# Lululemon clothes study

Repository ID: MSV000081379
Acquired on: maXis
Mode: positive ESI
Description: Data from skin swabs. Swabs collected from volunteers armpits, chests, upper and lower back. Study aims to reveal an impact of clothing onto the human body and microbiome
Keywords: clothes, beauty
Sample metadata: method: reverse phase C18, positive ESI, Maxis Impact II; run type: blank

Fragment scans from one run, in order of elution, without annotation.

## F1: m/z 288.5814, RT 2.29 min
Medium [10-50%]:
277.0418,261.0598,245.1419,244.0736,237.0289,227.0884,223.0563,215.0641,209.1188,208.0498,202.1047,202.0462,183.1364,168.0333,167.0100,161.0168,154.0660,150.0435
Tall [50-100%]:
277.0734,268.0696,185.0793,113.0576

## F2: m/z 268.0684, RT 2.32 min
Medium [10-50%]:
246.0438
Tall [50-100%]:
260.0927,259.0647,251.1268,249.1303,241.0681,233.1164,231.1086,223.0553,215.0670,207.0160,199.0568,196.0478,189.0950,189.0121,185.0890,181.0170,169.0312,161.0597,158.0887,144.9765,115.0398

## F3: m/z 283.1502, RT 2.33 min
Medium [10-50%]:
265.1317,265.0847,247.1288,247.0925,238.0565,230.0712,225.0817,221.0392,205.1262,199.0735,195.1119,189.1277,186.9839,186.0375,180.0536,176.9989,171.1139,167.0716,153.0884,125.0616,93.0567
Tall [50-100%]:
283.1491

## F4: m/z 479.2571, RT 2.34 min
Short [0-10%]:
477.0890,407.2043,397.0014,336.9546,322.1369,311.0605,310.0603,293.1089,292.0291,274.0795,273.0716,267.1216,264.0320,261.0767,255.0364,197.0825,156.0246,133.0513
Medium [10-50%]:
265.1366,252.1292,185.0740
Tall [50-100%]:
251.1243

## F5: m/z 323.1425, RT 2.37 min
Medium [10-50%]:
305.1453,304.1523,281.1440,270.8617,266.0749,259.0949,251.1336,250.0680,233.0960,208.1092,203.0524,199.0231,195.1010,190.1509,172.1211,171.1193,171.0229,151.0356,127.0382,126.8856,99.0796
Tall [50-100%]:
323.1424

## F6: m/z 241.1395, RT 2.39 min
Short [0-10%]:
239.0348,223.1302,223.0961,220.0783,207.1370,205.0866,195.0686,195.0166,193.0397,189.0976,169.0830,165.0930,151.0429,143.1075,139.0768,137.0953,133.0675,113.0589,101.0738,101.0578,94.0410
Tall [50-100%]:
241.1414

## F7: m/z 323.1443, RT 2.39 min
Medium [10-50%]:
314.1488,307.1489,307.1116,305.2368,305.2055,288.2134,287.1460,283.1543,253.1067,247.1541,242.1144,235.1070,234.0973,219.0543,213.0798,201.0369,189.1307,173.1433,151.1090,113.9573,93.0683
Tall [50-100%]:
323.1480

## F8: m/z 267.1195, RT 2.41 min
Short [0-10%]:
251.1965,249.1019,232.1633,206.1000,203.0607,192.1082,181.0464,145.0508,115.0590
Medium [10-50%]:
239.0531,235.1465,231.0782,209.1157,207.0990,205.0806,175.0464,161.1269,139.0401,138.9875,111.0802,105.0727
Tall [50-100%]:
267.1190

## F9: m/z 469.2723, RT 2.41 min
Medium [10-50%]:
421.1334,372.6505,357.1156,339.1369,337.1265,284.1591,282.1339,278.9520,267.1203,265.1269,265.0992,261.0634,252.1292,241.1398,230.0743,225.1162,209.0762,186.9894,129.0549
Tall [50-100%]:
283.1520,281.1349,251.1211

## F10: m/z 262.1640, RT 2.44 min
Tall [50-100%]:
255.1076,245.0542,243.0540,239.0837,231.0720,228.1720,225.1468,225.0436,220.0129,219.0628,213.1725,207.0386,193.0809,189.1303,181.0837,174.9620,143.0692,140.0482,113.0575,98.9724,95.0866,95.0497

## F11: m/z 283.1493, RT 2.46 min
Short [0-10%]:
279.1904,267.0338,263.1461,260.0347,259.0345,249.1836,231.1405,231.0873,211.0931,207.0846,206.0685,192.0668,187.1501,181.0571,175.1070,169.0803,164.0404,159.1194,149.0620,123.0410
Medium [10-50%]:
265.1431
Tall [50-100%]:
283.1513

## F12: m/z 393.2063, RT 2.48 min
Short [0-10%]:
375.0961,275.1393,257.1050,233.0765,232.0962,223.0961,220.1079,179.0904,151.0674,147.0413
Medium [10-50%]:
327.0996,325.1612,278.1667,241.9627,227.1088,193.0840,184.0737,177.0257,175.0361,174.1336,165.0547
Tall [50-100%]:
393.2103

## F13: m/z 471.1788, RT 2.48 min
Short [0-10%]:
386.0633,361.2034,327.1140,284.1472,267.1089,262.0621,256.1108,255.1270,242.1052,234.0882,227.0998,226.0865,213.0965,211.1309,203.0597,185.0422,155.1058,140.0509
Medium [10-50%]:
469.1678,283.1498,259.0783
Tall [50-100%]:
471.1827

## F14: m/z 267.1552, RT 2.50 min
Short [0-10%]:
251.1259,250.1142,245.1047,216.0789,215.0643,209.1067,205.0838,204.1039,189.1253,187.0714,173.0904,164.0764,163.1186,163.0728,155.0786,149.0938,137.8396,117.0888,93.0703,91.0525
Medium [10-50%]:
249.1124
Tall [50-100%]:
267.1576

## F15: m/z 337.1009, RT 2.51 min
Medium [10-50%]:
322.1196,317.1494,313.8315,311.1349,276.1577,275.1328,268.1581,267.0895,263.1660,263.1337,255.1387,253.8583,249.1149,244.0551,232.0787,230.1139,212.0348,195.0956,183.0404,173.0840,167.0677
Tall [50-100%]:
337.1018

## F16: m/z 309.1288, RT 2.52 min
Short [0-10%]:
298.0876,289.1456,289.0884,274.0832,267.0829,251.0863,249.1462,247.1322,245.0017,241.1053,237.0193,232.0330,225.0875,213.0595,182.9944,168.0849,167.0711,95.0810,83.0120
Medium [10-50%]:
250.0743,199.1102
Tall [50-100%]:
309.1296

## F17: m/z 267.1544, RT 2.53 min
Medium [10-50%]:
249.1147,248.0503,243.0729,232.1241,223.0663,209.1188,203.0666,199.0793,191.0705,190.1317,189.1279,185.1192,181.0867,174.0652,161.1356,159.0741,155.1083,139.1168,106.0447,105.0708,99.0420
Tall [50-100%]:
267.1551

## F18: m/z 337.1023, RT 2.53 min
Medium [10-50%]:
335.2390,335.1456,327.1140,318.2069,316.0684,253.0877,251.1273,239.0841,218.1269,215.0349,199.0990,198.0775,197.0782,192.0145,183.1022,181.9964,167.0667,153.0541,145.0557,119.0492,97.0288
Tall [50-100%]:
337.1060

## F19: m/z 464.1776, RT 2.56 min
Medium [10-50%]:
439.1738,397.0810,392.1676,390.1549,363.8535,342.1288,325.1142,268.1349,267.0751,266.1436,248.9826,244.1015,233.0746,229.1238,207.0733,181.0493,153.1289,135.0851,133.0422,85.0364
Tall [50-100%]:
464.1748,265.1434

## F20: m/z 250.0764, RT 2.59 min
Short [0-10%]:
207.0332,185.0475,184.1843,171.0463,170.9942,139.0744,129.0234,98.9785,85.0217
Medium [10-50%]:
237.0294,233.1202,219.0195,195.0564,193.0613,184.0600,176.0307,155.0537,153.0910,115.0419,99.9765,97.0314
Tall [50-100%]:
250.0768

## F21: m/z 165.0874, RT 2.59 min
Medium [10-50%]:
162.0038,156.0671,146.9977,137.0970,95.0829
Tall [50-100%]:
165.0896

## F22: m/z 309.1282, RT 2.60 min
Short [0-10%]:
303.0835,275.0664,264.1261,255.0334,233.0838,189.1279,183.0968,181.0867,179.1037,177.0097,170.1048,169.0493,165.0815,145.0413,127.0786,111.0802,99.0003,95.0868
Medium [10-50%]:
250.0585,247.0883,243.0790
Tall [50-100%]:
309.1317

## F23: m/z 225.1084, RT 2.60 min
Medium [10-50%]:
207.1390,207.1163,186.1028,181.0840,179.0664,171.1141,165.0802,162.0976,153.0910,151.1041,147.0871,140.0814,135.0805,127.1168,127.0763,123.1206,121.0676,119.0840,99.0440,97.0660,85.0639
Tall [50-100%]:
225.1089

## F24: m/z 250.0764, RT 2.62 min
Medium [10-50%]:
240.0891,233.1538,233.1051,232.1605,229.0456,228.0641,223.0455,221.0526,188.9965,185.1343,174.0889,174.0705,167.0950,153.0886,149.0986,139.1003,137.0924,133.0491,124.9972,115.0390,95.0868
Tall [50-100%]:
250.0775

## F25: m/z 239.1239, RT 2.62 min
Medium [10-50%]:
231.1088,223.1288,222.0741,221.1132,221.0899,208.0862,206.1431,205.1293,205.0437,201.0907,187.0795,177.0919,163.0753,162.0889,143.1076,141.0566,139.1074,123.0809,105.0340,95.0499,93.0722
Tall [50-100%]:
239.1267

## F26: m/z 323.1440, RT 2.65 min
Medium [10-50%]:
321.1293,321.0904,306.1348,305.1112,304.1346,292.0631,286.1914,283.1372,283.0635,271.1695,270.0687,268.1543,232.1025,203.1373,182.0740,181.0474,131.0876,127.0358,124.0836,116.0715,97.1091
Tall [50-100%]:
323.1470

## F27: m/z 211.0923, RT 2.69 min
Medium [10-50%]:
195.1035,193.1252,192.0860,182.1117,175.1070,167.0716,165.0539,164.1551,164.1296,153.0785,149.1349,149.0595,149.0255,139.0062,135.0387,133.1008,126.0993,122.1083,109.0993,105.0257,97.0542
Tall [50-100%]:
211.0951

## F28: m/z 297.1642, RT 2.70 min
Medium [10-50%]:
295.1432,281.1536,278.1313,270.2095,251.1648,251.1307,239.0961,220.0928,210.1017,196.1118,181.0919,165.0877,141.0943,131.0512,129.0345,125.1039,123.0454,109.0265,99.0418,95.0867,87.0516
Tall [50-100%]:
297.1683

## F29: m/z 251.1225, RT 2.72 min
Medium [10-50%]:
235.1314,234.1247,233.1278,231.0754,219.1044,217.0708,205.0711,197.0837,189.0896,188.0742,183.0995,182.0420,181.1215,171.0437,169.0856,159.0790,157.0663,145.1037,145.0653,101.0618,97.0739
Tall [50-100%]:
251.1221

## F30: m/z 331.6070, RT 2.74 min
Medium [10-50%]:
301.1034,294.1054,278.8744,271.0876,250.1402,247.0694,239.0439,228.0669,221.0659,219.1308,199.0904,187.0902,182.0472,177.0626,167.0709,160.9712,159.1019,149.1228,149.0609,105.0707
Tall [50-100%]:
320.1075,249.1138

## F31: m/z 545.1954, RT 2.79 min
Medium [10-50%]:
446.0882,408.1345,396.1699,362.1072,337.1131,323.1396,322.1273,312.0916,308.1462,307.1577,301.0836,299.1723,299.0035,291.1340,283.1490,281.1045,267.1565,253.0281,193.0069,185.0778,181.0502
Tall [50-100%]:
545.2028

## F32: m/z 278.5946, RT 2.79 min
Tall [50-100%]:
277.0789,270.1134,263.1260,263.0985,262.1400,260.1673,260.1159,255.0595,253.0788,251.0900,245.1020,241.1491,231.0245,225.0462,211.0850,205.0784,189.1503,181.0871,165.0841,160.0609,155.1086,105.0669

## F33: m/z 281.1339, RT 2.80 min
Short [0-10%]:
263.1457,184.1063,183.1037,95.0869
Medium [10-50%]:
265.1389,265.1114,263.1690,263.1334,251.0863,225.1217,207.1052,205.0897,192.0535,175.0363,165.0908,139.0371,127.0407,123.0411,115.0785,109.0247,95.0491
Tall [50-100%]:
281.1365

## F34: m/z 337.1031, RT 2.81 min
Medium [10-50%]:
335.1465,317.1284,315.1031,306.0939,305.0947,278.1538,267.0898,258.0802,249.1632,249.1183,249.0491,234.0839,220.0757,195.0790,181.1219,181.0790,172.1162,169.0988,167.1033,159.1048,126.0617
Tall [50-100%]:
337.1023

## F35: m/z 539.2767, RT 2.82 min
Medium [10-50%]:
521.1435,457.1036,392.1447,369.1001,343.1047,339.1598,325.0915,322.1361,321.1413,286.1451,283.1512,281.0960,237.1148,199.0692,191.0667,189.0909,107.0830
Tall [50-100%]:
295.1525,267.1580,241.1066,219.0972,181.0490

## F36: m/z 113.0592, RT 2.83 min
Short [0-10%]:
83.8633
Tall [50-100%]:
113.0594

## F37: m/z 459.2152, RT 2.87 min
Medium [10-50%]:
459.2197,451.1527,442.1503,436.6567,426.2576,379.0247,364.1651,350.1502,345.1190,309.0689,308.1149,271.1303,271.0834,245.0608,231.0541,214.1042,199.0567,191.0305,170.0771,123.0455
Tall [50-100%]:
241.1035,181.0509

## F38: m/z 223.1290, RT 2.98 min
Short [0-10%]:
209.1529,207.1417,205.1249,205.0690,204.1517,195.1034,183.0965,180.2325,178.1399,178.0575,174.0622,161.1378,159.0866,151.0671,144.1120,139.0859,137.0991,111.0779,109.0223,93.0720,84.0548
Tall [50-100%]:
223.1303

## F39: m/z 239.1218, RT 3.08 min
Medium [10-50%]:
221.0663,195.0677
Tall [50-100%]:
239.1225,230.1169,223.0932,222.1175,205.1294,204.0811,193.0758,184.0845,179.0745,177.1291,175.0862,172.9871,163.1517,159.1147,143.1076,139.0746,137.0878,125.0017,117.0910,99.0440

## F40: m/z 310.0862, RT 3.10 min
Medium [10-50%]:
265.1288,263.0760,245.1575,237.0255,233.0686,227.0487,217.0869,214.0723,210.1193,209.0151,198.0747,195.1065,181.0494,175.0703,167.0847,167.0666,121.0654,109.0661,101.0598,99.0440
Tall [50-100%]:
308.1553,219.0876

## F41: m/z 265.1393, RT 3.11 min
Short [0-10%]:
249.1455,247.1693,246.0685,243.1004,215.0112,213.1260,205.0867,191.0936,190.0625,189.0893,185.1231,181.1186,173.0591,167.0741,149.0886,147.0681,145.0674,139.1127,100.9916,95.0866
Medium [10-50%]:
209.1187
Tall [50-100%]:
265.1405

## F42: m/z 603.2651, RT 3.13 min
Short [0-10%]:
433.1240,419.1488,417.2032,417.1625,342.6591,321.1731,307.1509,305.1367,273.1241,167.0689
Medium [10-50%]:
416.1680,263.0802,245.0687,227.0567,209.0496
Tall [50-100%]:
415.1642

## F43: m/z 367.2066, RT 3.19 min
Medium [10-50%]:
365.1902,365.1464,353.1005,351.1751,341.0837,334.1898,312.1894,310.1870,265.1499,214.0956,209.1220,203.0383,187.1122,183.0874,181.0492,167.1027,167.0641,166.0617,158.0763,133.0285,125.1022
Tall [50-100%]:
367.2091

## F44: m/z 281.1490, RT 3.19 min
Medium [10-50%]:
263.1669,247.0821,234.1187,225.0935,210.0847,208.1035,187.1010,185.1262,185.0449,178.0765,178.0100,168.1159,163.1083,148.0863,137.0598,109.0246,93.0741,85.0658
Tall [50-100%]:
268.0973,200.0922,113.0592,107.0493

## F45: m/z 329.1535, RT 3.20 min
Short [0-10%]:
327.1777,327.0977,311.1221,297.1164,295.1917,251.1147,241.0988,224.1772,221.1135,212.0840,209.9490,209.1620,207.1192,192.0753,184.1493,178.9971,171.1060,164.1502,155.0885,137.0668
Medium [10-50%]:
211.0741
Tall [50-100%]:
329.1566

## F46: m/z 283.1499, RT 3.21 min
Short [0-10%]:
265.1485,264.1232,254.1060,209.0578,203.1094,179.1092,145.0918,139.0746,127.0383,119.0885,93.0665
Medium [10-50%]:
279.1011,269.1472,255.1006,247.1293,246.1847,216.1082,213.0510,168.0464,160.1211,107.0458
Tall [50-100%]:
283.1508

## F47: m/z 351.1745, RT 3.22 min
Short [0-10%]:
315.1877,315.0746,301.1627,299.1443,281.1609,267.0538,255.1499,237.1564,235.1207,221.1315,203.0668,177.0708,165.1367,125.0574,121.0984
Medium [10-50%]:
349.1690,349.1324,335.1847,333.1732,213.1062,209.1104
Tall [50-100%]:
351.1787

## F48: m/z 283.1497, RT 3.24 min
Medium [10-50%]:
267.1122,219.1369,211.0962,123.0411,81.0264
Tall [50-100%]:
265.1791,265.1332,263.1658,263.1279,258.1502,256.0969,248.1664,195.1706,187.1503,186.0567,184.0871,178.0499,173.0761,165.0650,151.0356,125.0929,82.9830

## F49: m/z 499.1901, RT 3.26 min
Short [0-10%]:
496.1680,381.2110,332.0309,225.0637,163.0143,151.0454,133.0492,127.0752,105.0422
Medium [10-50%]:
497.2679,497.1810,398.1615,393.1742,378.6646,369.1099,267.1252,266.0977,233.1143,207.1078,181.0490,83.0374
Tall [50-100%]:
499.1958

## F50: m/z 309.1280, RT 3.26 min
Short [0-10%]:
291.1658,275.1063,273.1247,245.1795,209.0814,203.1064,199.1356,197.1062,195.1010,183.0969,181.1243,181.0504,177.1688,173.1521,161.0876,156.0249,145.0965,141.0898,99.0463
Medium [10-50%]:
307.1541,293.2064
Tall [50-100%]:
309.1307

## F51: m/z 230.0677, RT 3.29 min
Short [0-10%]:
216.0274,215.0873,210.0470,207.0540,197.0119,181.0376,178.2305,163.0262,160.0478,157.0862,153.0885,145.0255,107.0415,100.9905
Medium [10-50%]:
225.0685,215.0232,179.0003,160.9899,150.0634,149.0593,105.0333
Tall [50-100%]:
230.0705

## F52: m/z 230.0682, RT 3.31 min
Medium [10-50%]:
220.0768,215.0194,213.1051,212.0974,211.0986,211.0639,197.0114,178.9984,171.0591,163.0272,160.9963,151.0699,150.0652,149.0886,147.1134,145.0069,113.0597,111.0412,106.0374
Tall [50-100%]:
230.0694,149.0594,105.0341

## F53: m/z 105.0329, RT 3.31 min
Medium [10-50%]:
95.0497
Tall [50-100%]:
105.0334

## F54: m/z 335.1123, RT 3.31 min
Tall [50-100%]:
333.1642,333.1306,327.1782,317.1574,309.0790,299.1584,297.1422,254.0449,250.2408,248.1194,232.1054,230.0678,204.0749,197.0974,197.0135,181.0301,167.0693,160.9912,149.0934,123.0276,113.0597,105.0248

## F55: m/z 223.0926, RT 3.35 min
Short [0-10%]:
135.1106,83.0501
Medium [10-50%]:
213.1088,205.1225,205.0843,204.0820,193.1254,192.0862,183.0990,181.1213,179.1089,162.0881,149.0110,147.1136,141.0234,110.1064,109.0557,109.0287,105.0340,99.0855,95.0867
Tall [50-100%]:
223.0954

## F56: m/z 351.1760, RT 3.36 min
Short [0-10%]:
349.1150,326.1995,317.1064,305.1884,301.3766,276.1210,249.0391,228.1031,191.0828,166.0591,125.0995,105.0278,99.0320
Medium [10-50%]:
349.1564,334.2050,333.2065,295.1481,272.1463,238.1027,148.0862,137.0573
Tall [50-100%]:
351.1786

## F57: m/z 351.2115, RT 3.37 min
Short [0-10%]:
349.1998,334.2371,333.1965,333.1529,301.0760,293.1324,284.0777,253.1067,252.1350,251.1273,249.1461,249.1241,227.1261,213.0537,206.1088,184.0844,109.1015,109.0558,107.0833,100.0493,95.0538
Tall [50-100%]:
351.2148

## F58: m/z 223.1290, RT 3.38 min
Medium [10-50%]:
217.0781,207.1337,205.0808,201.1132,201.0709,192.0670,190.9618,189.1307,183.1022,163.1134,163.0804,161.1002,160.1159,145.1013,145.0197,141.1015,139.9872,125.0595,109.1036,109.0662
Tall [50-100%]:
223.1315,99.0479

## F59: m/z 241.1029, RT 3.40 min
Short [0-10%]:
125.0618
Medium [10-50%]:
224.1713,223.1349,220.1050,212.0725,211.1325,210.0732,207.1910,207.1107,191.1161,179.0505,164.0763,159.1172,153.0911,147.1162,139.1145,137.0598,132.1068,123.1185,111.0405,105.0708
Tall [50-100%]:
241.1039

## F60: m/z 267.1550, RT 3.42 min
Short [0-10%]:
251.0860,249.0673,221.0777,213.1261,211.0612,209.1272,187.1474,180.0215,175.0780,169.0647,163.0064,131.0056,109.0660,105.0319,101.0637
Medium [10-50%]:
251.1238,249.1470,249.1129,237.1049,121.0653,99.0815
Tall [50-100%]:
267.1577

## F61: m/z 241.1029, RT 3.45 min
Medium [10-50%]:
230.0951,226.1219,223.1372,216.9808,212.0747,211.0638,207.1396,207.0643,205.1202,199.0998,195.0643,185.0525,179.1406,177.0914,165.1362,156.9986,123.1174,123.0430,115.0374,97.0619,95.0535
Tall [50-100%]:
241.1055

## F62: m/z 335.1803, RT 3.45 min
Short [0-10%]:
324.1197,295.0483,284.1834,260.0826,204.0976,195.1283,179.0740,168.0716,107.0496
Medium [10-50%]:
333.1703,333.1288,333.0605,264.1644,256.1058,249.0953,235.9928,223.0896,201.0280,181.0472,161.0922,137.0548
Tall [50-100%]:
335.1824

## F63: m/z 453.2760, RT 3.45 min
Short [0-10%]:
320.1166,264.1190,258.1463,256.1313,121.0662
Medium [10-50%]:
451.2576,451.2230,441.1869,436.2274,435.2721,383.2033,378.1173,337.1662,309.1209,307.1458,306.6643,265.9963,179.1060,177.0544,113.0575,105.0317
Tall [50-100%]:
453.2806
